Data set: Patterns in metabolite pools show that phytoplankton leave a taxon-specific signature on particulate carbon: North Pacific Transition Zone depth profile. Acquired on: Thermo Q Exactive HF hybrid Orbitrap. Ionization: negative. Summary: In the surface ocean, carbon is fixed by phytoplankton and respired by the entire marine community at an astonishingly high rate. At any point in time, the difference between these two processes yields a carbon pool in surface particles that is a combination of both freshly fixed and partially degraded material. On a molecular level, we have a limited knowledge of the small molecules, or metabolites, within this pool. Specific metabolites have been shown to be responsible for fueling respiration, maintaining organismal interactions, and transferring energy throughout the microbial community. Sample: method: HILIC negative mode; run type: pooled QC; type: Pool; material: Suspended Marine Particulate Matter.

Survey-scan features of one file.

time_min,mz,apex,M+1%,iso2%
9.79,156.990,7.8e4,-,-
9.81,131.036,2.7e5,-,-
9.81,154.993,2.2e5,-,-
9.81,118.040,2.0e5,-,-
9.81,120.056,1.8e5,-,-
9.81,93.008,1.5e5,-,-
9.81,122.035,1.4e5,-,-
9.81,136.051,1.2e5,-,-
9.81,133.051,1.2e5,-,-
9.81,166.063,1.2e5,-,-
9.81,187.108,1.0e5,-,-
9.81,107.024,8.6e4,-,-
9.81,186.078,5.9e4,-,-
9.81,206.983,4.7e4,-,-
9.82,171.066,1.7e5,-,-
9.82,210.932,1.0e5,-,-
9.82,204.037,9.8e4,-,-
9.82,150.067,9.3e4,-,-
9.82,125.035,5.4e4,-,-
9.84,180.066,1.5e5,-,-
9.84,232.925,6.5e4,-,-
9.84,184.061,5.9e4,-,-
9.85,192.806,1.3e5,-,-
9.85,125.000,9.2e4,-,-
9.85,147.029,8.4e4,-,-
9.87,134.894,2.9e5,-,-
9.87,61.036,1.3e5,-,-
9.87,148.863,8.1e4,-,-
9.87,96.986,5.0e4,-,-
9.88,60.870,3.2e5,-,-
9.88,61.027,1.9e5,-,-
9.88,60.979,8.5e4,-,-
9.88,135.894,5.4e4,-,-
9.90,127.050,4.8e5,-,-
9.90,227.569,1.1e5,-,-
9.90,72.992,9.1e4,-,-
9.93,149.045,2.5e5,-,-
9.93,138.859,2.1e5,-,-
9.93,226.054,6.2e4,-,-
9.93,101.035,5.1e4,-,-
9.95,180.045,1.9e5,-,-
9.95,259.130,5.5e4,-,-
9.96,136.891,8.9e4,-,-
9.98,182.093,7.2e4,-,-
9.99,78.958,8.4e4,-,-
9.99,152.035,5.0e4,-,-
10.01,196.801,2.3e5,-,-
10.01,197.068,5.1e4,-,-
10.02,98.973,3.9e5,-,-
10.02,108.937,6.1e4,-,-
10.04,194.804,2.5e5,-,-
10.04,61.036,8.3e4,-,-
10.04,143.034,6.2e4,-,-
10.04,164.839,5.2e4,-,-
10.05,196.074,6.2e4,-,-
10.05,198.061,4.6e4,-,-
10.05,98.024,4.4e4,-,-
10.07,61.002,2.3e5,-,-
10.07,60.974,5.8e4,-,-
10.07,204.986,5.0e4,-,-
10.07,256.086,4.1e4,-,-
10.08,100.970,1.5e5,-,-
10.10,143.071,3.3e4,-,-
10.11,187.097,1.2e5,-,-
10.11,96.986,5.7e4,-,-
10.11,198.799,4.7e4,-,-
10.13,61.027,9.6e4,-,-
10.13,181.071,7.5e4,-,-
10.13,218.052,4.4e4,-,-
10.13,71.013,4.4e4,-,-
10.14,132.056,3.1e5,-,-
10.14,92.024,1.4e5,-,-
10.14,148.051,1.1e5,-,-
10.14,163.062,7.5e4,-,-
10.14,107.024,7.2e4,-,-
10.14,163.027,6.5e4,-,-
10.14,86.024,5.9e4,-,-
10.14,81.045,4.5e4,-,-
10.14,199.805,4.1e4,-,-
10.16,107.035,4.2e5,-,-
10.16,145.051,2.4e5,-,-
10.16,171.067,1.5e5,-,-
10.16,131.036,1.4e5,-,-
10.16,120.056,1.2e5,-,-
10.16,159.067,9.0e4,-,-
10.16,118.040,8.7e4,-,-
10.16,227.571,7.8e4,-,-
10.16,136.051,7.5e4,-,-
10.16,65.997,6.4e4,-,-
10.16,147.067,5.8e4,-,-
10.16,137.940,4.6e4,-,-
10.16,111.019,4.4e4,-,-
10.16,257.940,4.3e4,-,-
10.16,173.082,3.8e4,-,-
10.16,146.035,3.7e4,-,-
10.16,100.960,2.8e4,-,-
10.17,108.901,4.3e4,-,-
10.19,80.964,1.6e5,-,-
10.19,60.974,3.9e4,-,-
10.19,98.024,3.6e4,-,-
10.22,60.870,1.7e5,-,-
10.22,96.723,5.7e4,-,-
10.22,97.215,5.4e4,-,-
10.22,136.991,5.0e4,-,-
10.22,270.112,4.5e4,-,-
10.22,132.946,4.0e4,-,-
10.24,156.001,5.5e4,-,-
10.25,126.903,1.1e5,-,-
10.25,96.951,6.0e4,-,-
10.25,79.956,5.2e4,-,-
10.25,101.035,3.3e4,-,-
10.27,179.035,4.7e4,-,-
10.27,200.093,3.8e4,-,-
10.28,139.006,2.6e4,-,-
10.30,60.967,2.3e5,-,-
10.30,128.900,8.8e4,-,-
10.30,97.019,4.0e4,-,-
10.30,282.057,3.1e4,-,-
10.31,150.055,9.1e4,-,-
10.31,280.060,9.0e4,-,-
10.33,168.050,4.7e4,-,-
10.34,96.921,9.6e4,-,-
10.34,250.050,8.5e4,-,-
10.34,150.067,4.1e4,-,-
10.34,172.028,2.8e4,-,-
10.36,217.048,4.4e5,-,-
10.36,182.012,6.5e4,-,-
10.36,151.039,3.6e4,-,-
10.36,150.001,3.2e4,-,-
10.36,344.980,2.9e4,-,-
10.38,249.058,9.2e4,-,-
10.38,118.040,5.9e4,-,-
10.38,227.571,4.9e4,-,-
10.38,168.033,4.5e4,-,-
10.38,123.055,2.5e4,-,-
10.38,146.072,2.4e4,-,-
10.39,107.035,2.4e5,-,-
10.39,132.056,1.9e5,-,-
10.39,145.051,1.5e5,-,-
10.39,219.046,1.4e5,-,-
10.39,131.036,1.0e5,-,-
10.39,92.024,1.0e5,-,-
10.39,130.040,9.0e4,-,-
10.39,93.008,7.2e4,-,-
10.39,133.051,7.0e4,-,-
10.39,121.051,6.4e4,-,-
10.39,136.051,6.4e4,-,-
10.39,163.062,6.1e4,-,-
10.39,122.035,4.7e4,-,-
10.39,68.013,4.2e4,-,-
10.39,173.046,3.5e4,-,-
10.39,152.002,3.3e4,-,-
10.39,189.078,2.7e4,-,-
10.39,95.024,2.7e4,-,-
10.39,114.019,2.6e4,-,-
10.39,113.023,2.5e4,-,-
10.39,215.056,2.5e4,-,-
10.39,116.024,2.5e4,-,-
10.39,119.985,2.3e4,-,-
10.39,125.035,2.3e4,-,-
10.39,292.071,2.2e4,-,-
10.41,175.062,4.2e4,-,-
10.41,105.045,3.5e4,-,-
10.41,147.067,3.1e4,-,-
10.41,160.896,3.1e4,-,-
10.42,198.061,3.6e4,-,-
10.44,60.967,1.4e5,-,-
10.44,108.901,3.4e4,-,-
10.45,97.975,2.5e4,-,-
10.47,168.043,1.0e5,-,-
10.47,227.568,4.3e4,-,-
10.47,180.989,2.3e4,-,-
10.47,89.013,1.9e4,-,-
10.48,257.940,4.3e4,-,-
10.48,208.935,3.6e4,-,-
10.48,176.843,2.5e4,-,-
10.50,96.987,4.6e4,-,-
10.50,95.985,2.5e4,-,-
10.51,90.009,2.9e4,-,-
10.53,80.974,3.1e5,-,-
10.53,82.971,1.5e5,-,-
10.53,143.045,9.3e4,-,-
10.53,81.045,4.8e4,-,-
10.53,120.900,4.4e4,-,-
10.53,78.958,1.8e4,-,-
10.55,61.001,7.8e4,-,-
10.55,131.036,7.8e4,-,-
10.55,179.022,4.5e4,-,-
10.55,149.045,2.2e4,-,-
10.55,119.034,1.7e4,-,-
10.55,130.992,1.6e4,-,-
10.56,123.948,3.8e5,-,-
10.56,96.921,8.7e4,-,-
10.56,155.011,7.2e4,-,-
10.56,105.018,3.3e4,-,-
10.56,140.002,2.0e4,-,-
10.58,99.008,5.1e4,-,-
10.59,187.061,2.7e5,8,-
10.59,66.009,4.1e4,-,-
10.59,172.028,3.4e4,-,-
10.59,151.039,2.7e4,-,-
10.59,82.029,2.1e4,-,-
10.59,97.039,1.9e4,-,-
10.59,168.030,1.7e4,-,-
10.61,223.038,2.6e4,-,-
10.61,139.006,2.0e4,-,-
10.62,96.921,6.8e4,-,-
10.62,65.013,5.4e4,-,-
10.62,93.008,4.9e4,-,-
10.62,110.035,4.6e4,-,-
10.62,327.120,4.0e4,-,-
10.62,186.078,3.1e4,-,-
10.62,125.035,2.8e4,-,-
10.62,160.896,2.4e4,-,-
10.62,71.013,1.8e4,-,-
10.62,158.911,1.8e4,-,-
10.62,82.040,1.7e4,-,-
10.62,129.091,1.5e4,-,-
10.64,184.007,5.2e4,-,-
10.64,185.045,2.8e4,-,-
10.64,129.018,2.7e4,-,-
10.65,221.022,4.6e4,-,-
10.65,200.931,2.6e4,-,-
10.69,217.030,2.5e4,-,-
10.69,98.984,1.6e4,-,-
10.70,167.013,1.5e5,-,-
10.70,127.896,1.0e5,-,-
10.70,94.994,4.2e4,-,-
10.70,164.038,2.8e4,-,-
10.70,119.985,2.2e4,-,-
10.70,131.998,1.7e4,-,-
10.72,160.028,2.1e4,-,-
10.72,63.991,1.9e4,-,-
10.73,96.724,3.5e4,-,-
10.73,152.995,3.2e4,-,-
10.75,176.952,1.2e5,-,-
10.75,231.953,6.2e4,-,-
10.77,125.899,2.7e5,-,-
10.77,180.946,7.7e4,-,-
10.77,215.033,7.7e4,-,-
10.77,233.950,4.4e4,-,-
10.77,749.003,2.9e4,-,-
10.77,182.943,2.0e4,-,-
10.77,321.239,1.8e4,-,-
10.78,702.504,5.4e4,-,-
10.78,540.498,4.7e4,-,-
10.78,468.982,4.6e4,-,-
10.78,786.003,4.6e4,-,-
10.78,229.956,4.3e4,-,-
10.78,759.501,4.1e4,-,-
10.78,597.995,3.5e4,-,-
10.78,623.497,2.5e4,-,-
10.80,460.994,4.4e5,-,-
10.80,127.943,2.7e5,-,-
10.80,488.493,1.8e5,-,-
10.80,252.974,1.7e5,-,-
10.80,302.982,1.3e5,-,-
10.80,352.990,1.3e5,-,-
10.80,625.995,1.2e5,62,32
10.80,434.491,1.2e5,-,-
10.80,519.988,1.1e5,-,-
10.80,621.002,9.7e4,-,-
10.80,571.993,8.9e4,-,-
10.80,307.974,6.9e4,-,-
10.80,115.003,6.4e4,-,-
10.80,286.107,6.1e4,-,-
10.80,755.507,5.1e4,-,-
10.80,676.003,4.5e4,-,-
10.80,729.007,4.4e4,-,-
10.80,760.500,3.4e4,-,-
10.80,601.490,3.4e4,-,-
10.80,512.000,3.2e4,-,-
10.80,651.499,3.1e4,-,-
10.80,167.021,2.8e4,-,-
10.80,236.114,2.7e4,-,-
10.80,701.506,2.6e4,-,-
10.80,88.969,2.3e4,-,-
10.80,596.996,1.8e4,-,-
10.81,246.983,4.9e5,-,-
10.81,331.481,4.1e5,-,-
10.81,409.987,4.1e5,-,-
10.81,299.986,3.6e5,-,-
10.81,515.994,3.1e5,46,-
10.81,407.990,2.9e5,-,-
10.81,461.992,2.9e5,-,-
10.81,489.492,2.6e5,-,-
10.81,596.497,2.4e5,-,-
10.81,408.988,2.0e5,-,-
10.81,622.999,2.0e5,-,-
10.81,491.489,1.9e5,-,-
10.81,623.998,1.9e5,-,-
10.81,466.984,1.8e5,-,-
10.81,624.996,1.7e5,-,-
10.81,837.009,1.7e5,-,-
10.81,598.494,1.7e5,61,-
10.81,622.000,1.7e5,-,-
10.81,543.494,1.4e5,-,-
10.81,513.997,1.3e5,-,-
10.81,569.996,1.3e5,-,-
10.81,594.500,1.2e5,-,-
10.81,542.495,1.2e5,-,-
10.81,514.995,1.2e5,-,-
10.81,492.488,1.2e5,52,22
10.81,568.997,1.2e5,-,-
10.81,458.997,1.2e5,-,-
10.81,487.495,1.1e5,-,-
10.81,544.492,1.0e5,-,-
10.81,518.989,8.9e4,-,-
10.81,834.014,7.5e4,-,-
10.81,787.002,7.3e4,31,-
10.81,413.981,7.0e4,-,-
10.81,359.979,6.6e4,-,-
10.81,459.995,6.4e4,-,-
10.81,756.506,6.2e4,-,-
10.81,412.983,6.0e4,-,-
10.81,782.009,5.8e4,124,-
10.81,546.490,4.7e4,-,-
10.81,705.500,4.7e4,-,-
10.81,728.008,4.0e4,-,-
10.81,440.483,3.4e4,-,-
10.81,650.500,3.3e4,-,-
10.81,288.104,3.0e4,-,-
10.81,573.990,2.9e4,-,-
10.81,754.510,2.8e4,-,-
10.81,436.988,2.4e4,-,-
10.83,838.008,2.9e5,-,-
10.83,383.485,2.7e5,-,-
10.83,490.491,2.6e5,-,-
10.83,410.985,1.9e5,-,-
10.83,840.005,1.7e5,34,25
10.83,785.005,1.5e5,-,-
10.83,677.001,1.3e5,40,49
10.83,783.008,1.2e5,-,-
10.83,380.490,9.9e4,-,-
10.83,835.013,9.5e4,-,-
10.83,732.001,7.9e4,59,33
10.83,768.002,6.7e4,-,-
10.83,757.504,6.3e4,-,-
10.83,731.003,5.4e4,-,-
10.83,781.010,5.0e4,-,-
10.83,593.502,4.2e4,-,-
10.83,567.000,4.0e4,-,-
10.83,652.497,3.1e4,59,-
10.83,648.503,3.1e4,-,-
10.83,804.670,3.0e4,-,-
10.83,874.008,2.9e4,-,-
10.83,462.491,2.8e4,-,-
10.83,379.491,2.6e4,-,-
10.83,823.003,2.2e4,-,-
10.83,491.989,2.2e4,-,-
10.83,784.504,2.1e4,-,-
10.83,591.325,1.7e4,-,-
10.83,235.947,1.6e4,-,-
10.84,694.669,2.2e5,21,79
10.84,353.988,2.0e5,-,-
10.84,435.490,1.9e5,-,-
10.84,838.674,1.8e5,21,-
10.84,438.486,1.3e5,-,-
10.84,326.488,9.9e4,-,-
10.84,385.482,9.8e4,-,-
10.84,479.993,8.1e4,-,-
10.84,676.335,7.7e4,-,-
10.84,657.337,6.6e4,-,-
10.84,639.667,5.9e4,-,-
10.84,514.663,5.7e4,-,-
10.84,661.330,5.4e4,-,-
10.84,360.978,5.1e4,-,-
10.84,533.661,3.8e4,-,-
10.84,356.484,3.4e4,-,-
10.84,821.671,3.2e4,-,-
10.84,872.676,3.0e4,-,-
10.84,570.326,2.7e4,-,-
10.84,871.344,2.1e4,-,-
10.84,870.680,1.9e4,-,-
10.84,435.989,1.6e4,-,-
10.84,656.006,1.6e4,-,-
10.86,197.808,4.1e5,-,-
10.86,91.966,3.8e5,-,-
10.86,195.811,3.3e5,-,-
10.86,695.335,2.7e5,18,-
10.86,694.003,2.5e5,24,84
10.86,500.323,2.3e5,-,-
10.86,496.995,2.0e5,-,-
10.86,199.805,1.9e5,-,-
10.86,110.916,1.8e5,-,-
10.86,426.989,1.4e5,-,-
10.86,427.655,1.3e5,-,-
10.86,551.995,1.3e5,-,-
10.86,692.672,1.1e5,-,-
10.86,641.000,8.9e4,-,-
10.86,640.334,8.3e4,-,-
10.86,802.007,7.9e4,-,-
10.86,838.507,7.8e4,-,-
10.86,692.006,6.6e4,40,-
10.86,406.991,6.4e4,-,-
10.86,277.479,5.5e4,-,-
10.86,675.669,5.4e4,-,-
10.86,605.664,5.4e4,-,-
10.86,554.657,5.2e4,-,-
10.86,818.344,4.7e4,-,-
